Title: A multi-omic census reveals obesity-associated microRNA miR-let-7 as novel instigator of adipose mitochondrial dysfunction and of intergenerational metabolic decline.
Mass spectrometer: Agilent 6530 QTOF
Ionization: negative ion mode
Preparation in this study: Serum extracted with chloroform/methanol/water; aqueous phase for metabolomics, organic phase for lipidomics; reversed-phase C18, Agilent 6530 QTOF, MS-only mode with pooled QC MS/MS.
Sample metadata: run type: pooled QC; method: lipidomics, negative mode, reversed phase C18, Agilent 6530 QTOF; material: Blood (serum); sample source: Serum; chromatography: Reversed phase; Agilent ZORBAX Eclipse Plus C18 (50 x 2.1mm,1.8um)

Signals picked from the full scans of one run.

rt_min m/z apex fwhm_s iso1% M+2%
9.37 520.906 4.1e2 7 - -
9.37 283.033 1.3e3 7 - -
9.37 352.212 6.2e2 12 - -
9.37 773.007 5.1e2 4 - -
9.39 504.995 1.1e3 5 - -
9.39 291.198 9.9e2 5 - -
9.39 159.113 6.5e2 4 - -
9.39 474.402 4.1e2 7 - -
9.39 778.988 3.9e2 17 - -
9.40 285.182 1.4e3 191 - -
9.40 335.036 9.9e2 4 - -
9.40 695.004 9.6e2 26 - -
9.40 282.252 9.2e2 22 - -
9.40 390.001 7.2e2 16 - -
9.40 629.013 6.0e2 10 - -
9.40 745.000 5.4e2 6 - -
9.40 367.356 4.9e2 24 - -
9.40 170.006 4.3e2 10 - -
9.40 553.011 3.9e2 3 - -
9.40 367.000 7.3e2 5 - -
9.40 311.168 6.9e2 19 - -
9.40 389.027 6.9e2 7 - -
9.40 710.023 6.9e2 34 - -
9.40 466.312 6.9e2 21 - -
9.40 238.994 6.8e2 1 - -
9.40 396.985 6.5e2 10 - -
9.40 643.000 6.0e2 5 - -
9.40 848.977 4.5e2 7 - -
9.40 381.232 4.4e2 6 - -
9.41 297.083 8.6e2 13 - -
9.41 731.009 6.1e2 13 - -
9.41 839.016 5.3e2 5 - -
9.41 675.021 5.2e2 20 - -
9.41 373.206 4.7e2 3 - -
9.41 261.133 4.4e2 3 - -
9.41 156.026 4.0e2 3 - -
9.41 400.146 1.4e3 163 - -
9.41 701.020 1.1e3 97 - -
9.41 956.978 6.5e2 2 - -
9.41 504.130 5.8e2 26 - -
9.41 225.995 5.6e2 1 - -
9.41 732.993 4.8e2 3 - -
9.41 172.032 4.8e2 5 - -
9.41 449.152 4.4e2 3 - -
9.41 868.005 4.3e2 6 - -
9.41 511.020 4.3e2 5 - -
9.41 851.001 4.0e2 5 - -
9.41 353.204 1.0e3 25 - -
9.41 438.969 1.0e3 8 - -
9.41 221.001 7.9e2 3 - -
9.41 219.007 6.9e2 2 - -
9.41 643.216 4.6e2 26 - -
9.41 875.003 4.6e2 9 - -
9.41 139.006 4.6e2 3 - -
9.42 59.098 1.2e3 18 - -
9.42 335.033 9.4e2 2 - -
9.42 604.998 8.3e2 10 - -
9.42 253.033 8.1e2 12 - -
9.42 383.172 7.4e2 19 - -
9.42 478.988 6.9e2 3 - -
9.42 528.446 6.3e2 32 - -
9.42 499.174 5.7e2 2 - -
9.42 766.985 5.3e2 5 - -
9.42 949.006 4.3e2 10 - -
9.42 376.100 1.0e3 39 - -
9.42 867.003 7.1e2 4 - -
9.42 487.305 6.0e2 25 - -
9.42 381.226 5.7e2 3 - -
9.42 593.018 5.4e2 21 - -
9.42 716.049 4.2e2 3 - -
9.42 762.979 4.1e2 1 - -
9.43 253.219 1.3e3 2 - -
9.43 197.050 1.3e3 16 - -
9.43 613.003 1.2e3 54 - -
9.43 309.174 1.2e3 20 - -
9.43 441.003 1.0e3 1 - -
9.43 608.991 9.0e2 41 - -
9.43 217.160 8.2e2 9 - -
9.43 171.097 7.9e2 11 - -
9.43 485.012 7.7e2 4 - -
9.43 520.971 7.7e2 13 - -
9.43 299.145 6.9e2 5 - -
9.43 282.974 6.7e2 13 - -
9.43 367.006 5.5e2 1 - -
9.43 792.026 4.1e2 8 - -
9.43 319.227 3.9e2 1 - -
9.43 826.974 3.9e2 2 - -
9.43 489.281 9.2e2 6 - -
9.43 783.009 6.6e2 5 - -
9.43 284.268 6.5e2 12 - -
9.43 731.020 4.8e2 2 - -
9.44 150.999 8.7e2 38 - -
9.44 499.167 7.3e2 8 - -
9.44 198.971 6.7e2 2 - -
9.44 941.008 4.4e2 2 - -
9.44 134.047 6.3e2 32 - -
9.44 511.014 4.8e2 3 - -
9.44 547.016 4.2e2 2 - -
9.44 376.104 9.3e2 18 - -
9.44 202.033 5.8e2 5 - -
9.44 379.082 5.0e2 2 - -
9.44 808.971 3.9e2 2 - -
9.45 113.102 8.1e2 16 - -
9.45 130.944 7.4e2 5 - -
9.45 375.178 6.5e2 22 - -
9.45 311.172 5.9e2 3 - -
9.45 430.151 5.4e2 1 - -
9.45 307.996 5.3e2 2 - -
9.45 294.181 5.2e2 4 - -
9.45 766.726 1.4e3 8 - -
9.45 217.122 1.3e3 17 - -
9.45 269.091 8.4e2 5 - -
9.45 529.033 5.3e2 7 - -
9.45 798.041 4.0e2 7 - -
9.46 283.029 1.4e3 3 - -
9.46 119.156 1.2e3 3 - -
9.46 203.027 8.0e2 15 - -
9.46 605.006 7.9e2 6 - -
9.46 454.120 6.6e2 3 - -
9.46 378.099 5.6e2 8 - -
9.46 377.087 5.6e2 5 - -
9.46 731.010 5.2e2 4 - -
9.46 363.250 4.7e2 2 - -
9.46 161.045 4.6e2 8 - -
9.46 538.019 4.5e2 5 - -
9.46 279.232 1.4e3 29 - -
9.46 321.002 1.2e3 24 - -
9.46 101.004 1.2e3 7 - -
9.46 233.031 7.8e2 8 - -
9.46 337.232 7.7e2 2 - -
9.46 340.127 6.8e2 2 - -
9.46 663.002 5.7e2 5 - -
9.46 520.905 5.6e2 2 - -
9.46 116.928 5.4e2 5 - -
9.46 524.986 4.4e2 2 - -
9.46 156.028 4.2e2 8 - -
9.46 422.132 1.4e3 7 - -
9.46 767.731 7.8e2 9 - -
9.46 269.247 6.8e2 14 - -
9.46 227.200 6.1e2 16 - -
9.46 465.015 5.2e2 5 - -
9.46 471.029 5.0e2 6 - -
9.46 203.103 5.0e2 11 - -
9.46 383.010 4.9e2 16 - -
9.47 269.088 9.9e2 8 - -
9.47 421.159 8.9e2 25 - -
9.47 155.030 7.0e2 6 - -
9.47 240.096 6.7e2 39 - -
9.47 478.984 6.6e2 8 - -
9.47 158.936 6.1e2 6 - -
9.47 212.102 5.9e2 8 - -
9.47 234.975 5.6e2 11 - -
9.47 385.002 4.7e2 6 - -
9.47 430.158 4.6e2 9 - -
9.47 1177.778 4.5e2 9 - -
9.47 1648.973 4.1e2 13 - -
9.49 220.999 8.8e2 17 - -
9.49 447.033 8.6e2 9 - -
9.49 288.024 8.1e2 9 - -
9.49 602.977 7.2e2 29 - -
9.49 174.005 7.1e2 15 - -
9.49 466.305 6.5e2 7 - -
9.49 1062.001 4.6e2 4 - -
9.49 493.026 4.3e2 7 - -
9.49 391.181 4.1e2 6 - -
9.51 417.036 1.1e3 51 - -
9.51 376.098 9.8e2 9 - -
9.51 752.713 9.3e2 9 - -
9.51 192.958 7.8e2 13 - -
9.51 796.738 7.4e2 9 79 -
9.51 139.009 5.2e2 5 - -
9.51 292.020 4.4e2 5 - -
9.53 389.029 7.3e2 10 - -
9.53 736.720 6.2e2 10 63 -
9.53 182.988 5.6e2 13 - -
9.53 826.998 5.4e2 14 - -
9.53 745.007 5.3e2 6 - -
9.53 261.059 5.3e2 7 - -
9.53 411.015 4.5e2 11 - -
9.53 961.038 4.4e2 7 - -
9.55 520.961 8.1e2 10 - -
9.55 274.963 6.9e2 13 - -
9.55 955.018 5.9e2 19 - -
9.55 225.997 5.8e2 14 - -
9.55 744.995 5.7e2 9 - -
9.55 481.163 4.6e2 13 - -
9.55 772.692 4.6e2 6 - -
9.55 180.971 4.4e2 3 - -
9.56 403.004 1.3e3 17 - -
9.56 365.029 9.6e2 32 - -
9.56 366.992 7.1e2 7 - -
9.56 297.243 6.0e2 8 - -
9.56 710.029 5.5e2 6 - -
9.56 171.136 4.7e2 7 - -
9.56 711.016 4.5e2 10 - -
9.56 622.004 4.4e2 13 - -
9.56 390.002 4.3e2 6 - -
9.56 768.989 4.0e2 7 - -
9.56 511.012 5.9e2 4 - -
9.56 401.134 5.7e2 6 - -
9.56 772.997 5.4e2 20 - -
9.56 844.969 4.1e2 6 - -
9.57 256.237 9.7e2 23 - -
9.57 634.037 9.7e2 44 - -
9.57 223.179 9.4e2 7 - -
9.57 181.071 6.9e2 13 - -
9.57 487.304 5.9e2 10 - -
9.57 766.974 5.9e2 12 - -
9.57 241.218 5.8e2 24 - -
9.57 319.235 5.6e2 12 - -
9.57 915.009 5.0e2 10 - -
9.59 608.988 9.8e2 8 - -
9.59 225.016 9.5e2 10 - -
9.59 364.976 6.4e2 11 - -
9.59 202.030 6.2e2 5 - -
9.59 146.974 6.1e2 13 - -
9.59 138.020 5.5e2 10 - -
9.59 241.092 4.8e2 7 - -
9.59 384.937 4.1e2 10 - -
9.60 587.002 9.8e2 84 - -
9.60 605.002 8.1e2 17 - -
9.60 523.005 8.1e2 18 - -
9.60 292.020 6.5e2 6 - -
9.60 172.030 6.1e2 10 - -
9.60 942.992 4.1e2 4 - -
9.62 305.214 1.4e3 15 - -
9.62 276.993 1.3e3 17 - -
9.62 159.078 1.1e3 3 - -
9.62 839.025 5.3e2 4 - -
9.62 958.968 4.7e2 20 - -
9.62 339.198 4.6e2 7 - -
9.62 547.019 4.0e2 7 - -
9.62 579.392 9.7e2 47 - -
9.62 240.094 7.7e2 8 - -
9.62 299.147 7.2e2 7 - -
9.62 826.985 6.5e2 11 - -
9.62 792.864 6.0e2 8 - -
9.62 466.313 5.1e2 5 - -
9.62 635.015 4.8e2 7 - -
9.62 483.148 4.2e2 7 - -
9.62 155.077 4.1e2 4 - -
9.63 335.037 1.0e3 14 - -
9.63 269.092 1.0e3 4 - -
9.63 499.032 8.4e2 6 - -
9.63 367.007 5.9e2 7 - -
9.63 553.026 5.8e2 8 - -
9.63 241.213 4.9e2 4 - -
9.63 688.985 4.3e2 4 - -
9.63 195.081 7.0e2 4 - -
9.63 340.127 6.6e2 11 - -
9.63 456.024 5.0e2 3 - -
9.63 441.253 4.9e2 3 - -
9.63 593.022 4.8e2 14 - -
9.65 403.002 1.2e3 5 - -
9.65 291.198 9.2e2 14 - -
9.65 454.119 8.4e2 10 - -
9.65 284.989 6.8e2 13 - -
9.65 146.968 6.2e2 7 - -
9.65 375.178 5.8e2 10 - -
9.65 397.225 5.2e2 13 - -
9.65 512.969 4.7e2 4 - -
9.65 447.202 4.2e2 9 - -
9.67 449.000 1.2e3 36 - -
9.67 797.039 1.1e3 24 - -
9.67 438.968 8.4e2 30 - -
9.67 356.965 8.3e2 15 - -
9.67 238.998 7.9e2 17 - -
9.67 602.974 6.8e2 18 - -
9.67 415.306 6.7e2 35 - -
9.67 581.016 5.7e2 6 - -
9.67 520.904 5.5e2 7 - -
9.67 736.992 4.8e2 11 - -
9.67 170.006 4.1e2 4 - -
9.68 223.179 8.6e2 3 - -
9.68 233.031 8.2e2 8 - -
9.68 642.995 7.1e2 23 - -
9.68 511.020 5.6e2 5 - -
9.68 1080.976 4.2e2 7 - -
9.68 1177.788 4.2e2 13 - -
9.68 363.247 4.0e2 17 - -
9.68 627.222 3.9e2 5 - -
9.68 277.182 1.1e3 15 - -
9.68 634.042 6.9e2 6 - -
9.68 499.037 5.5e2 6 - -
9.68 770.986 4.5e2 9 - -
9.68 487.295 4.5e2 2 - -
9.68 644.978 3.9e2 15 - -
9.68 253.217 1.3e3 20 - -
9.68 309.174 1.1e3 21 - -
9.68 294.180 5.4e2 15 - -
9.69 217.122 1.4e3 10 - -
9.69 209.008 1.2e3 7 - -
9.69 526.987 1.0e3 91 - -
9.69 198.974 8.8e2 15 - -
9.69 441.004 7.3e2 6 - -
9.69 731.013 6.4e2 9 - -
9.69 976.998 4.7e2 4 - -
9.69 447.032 8.6e2 3 - -
9.69 341.116 7.0e2 5 - -
9.69 766.981 5.8e2 3 - -
9.69 643.218 5.2e2 25 - -
9.69 726.966 5.1e2 7 - -
9.69 622.002 4.8e2 19 - -
9.69 818.988 4.3e2 12 - -
9.69 888.985 4.3e2 7 - -
9.69 212.097 4.0e2 3 - -
9.71 522.999 8.4e2 3 - -
9.71 635.032 4.7e2 4 - -
9.71 374.017 4.7e2 5 - -
9.71 116.927 4.5e2 9 - -
9.71 696.987 4.2e2 3 - -
9.71 363.139 4.0e2 5 - -
9.73 265.147 1.4e3 20 - -
9.73 956.981 9.5e2 32 - -
9.73 291.199 9.1e2 16 - -
9.73 608.991 9.0e2 26 - -
9.73 757.023 5.6e2 51 - -
9.73 724.996 5.3e2 4 - -
9.73 511.018 5.3e2 6 - -
9.73 241.217 5.1e2 7 - -
9.73 307.999 5.0e2 14 - -
9.73 320.999 1.2e3 5 - -
9.73 195.992 6.9e2 14 - -
9.73 301.008 6.6e2 3 - -
9.73 202.035 6.4e2 8 - -
9.73 160.059 6.2e2 21 - -
9.73 848.981 5.4e2 40 - -
9.73 813.013 4.7e2 4 - -
9.73 894.998 4.4e2 4 - -
9.73 512.976 4.3e2 9 - -
9.73 688.990 4.3e2 5 - -
9.74 269.089 1.0e3 10 - -
9.74 810.751 1.0e3 3 - -
9.74 282.253 8.1e2 4 - -
9.74 1035.340 5.5e2 7 - -
9.74 384.999 5.0e2 12 - -
9.74 725.009 4.8e2 5 - -
9.74 786.703 4.7e2 11 - -
9.74 766.727 1.1e3 11 61 -
9.74 487.303 8.1e2 28 - -
9.74 340.123 7.6e2 22 - -
9.74 1079.981 7.0e2 27 - -
9.74 744.989 6.8e2 3 - -
9.74 499.170 6.6e2 35 - -
9.74 161.045 5.6e2 6 - -
9.74 827.000 5.5e2 13 - -
9.74 769.007 4.6e2 18 - -
9.74 575.022 4.5e2 6 - -
9.74 990.981 4.0e2 15 - -
9.74 255.011 4.0e2 6 - -
9.76 305.218 1.3e3 6 - -
9.76 253.030 1.3e3 37 - -
9.76 59.100 1.0e3 14 - -
9.76 181.074 7.3e2 6 - -
9.76 240.980 6.5e2 7 - -
9.76 465.016 5.3e2 7 - -
9.76 726.975 4.5e2 15 - -
9.76 359.182 4.1e2 11 - -
9.76 711.003 4.0e2 6 - -
9.76 896.992 4.0e2 9 - -
9.78 121.032 1.1e3 62 - -
9.78 750.735 9.1e2 8 60 -
9.78 421.155 7.3e2 6 - -
9.78 179.058 7.0e2 22 - -
9.79 983.008 1.1e3 39 - -
9.79 649.011 9.9e2 45 - -
9.79 530.996 8.7e2 10 - -
9.79 202.031 8.3e2 9 - -
9.79 387.235 5.8e2 4 - -
9.79 773.003 5.5e2 12 - -
9.79 612.313 4.7e2 18 - -
9.79 702.030 4.5e2 16 - -
9.79 864.729 4.4e2 4 - -
9.79 693.013 4.1e2 3 - -
9.79 240.098 7.7e2 21 - -
9.79 146.966 7.4e2 6 - -
9.79 965.997 6.6e2 95 - -
9.79 811.759 6.3e2 6 - -
9.79 297.244 5.8e2 9 - -
9.79 441.253 5.4e2 13 - -
9.79 772.990 4.9e2 9 - -
9.79 347.143 4.8e2 7 - -
9.79 539.996 4.8e2 13 - -
9.81 219.003 8.9e2 10 - -
9.81 806.992 8.0e2 52 - -
9.81 340.126 7.7e2 9 - -
9.81 732.988 4.7e2 8 - -
9.81 1062.003 4.4e2 14 - -
9.81 739.005 4.3e2 8 - -
9.84 269.091 1.1e3 14 - -
9.84 130.944 8.0e2 38 - -
9.84 279.230 1.1e3 9 - -
9.84 417.037 1.0e3 15 - -
9.84 181.070 6.7e2 11 - -
9.84 337.223 5.6e2 7 - -
9.84 676.979 4.0e2 9 - -
9.84 101.000 1.2e3 13 - -
9.84 531.003 1.1e3 22 - -
9.84 400.143 1.1e3 9 - -
9.84 833.010 7.5e2 22 - -
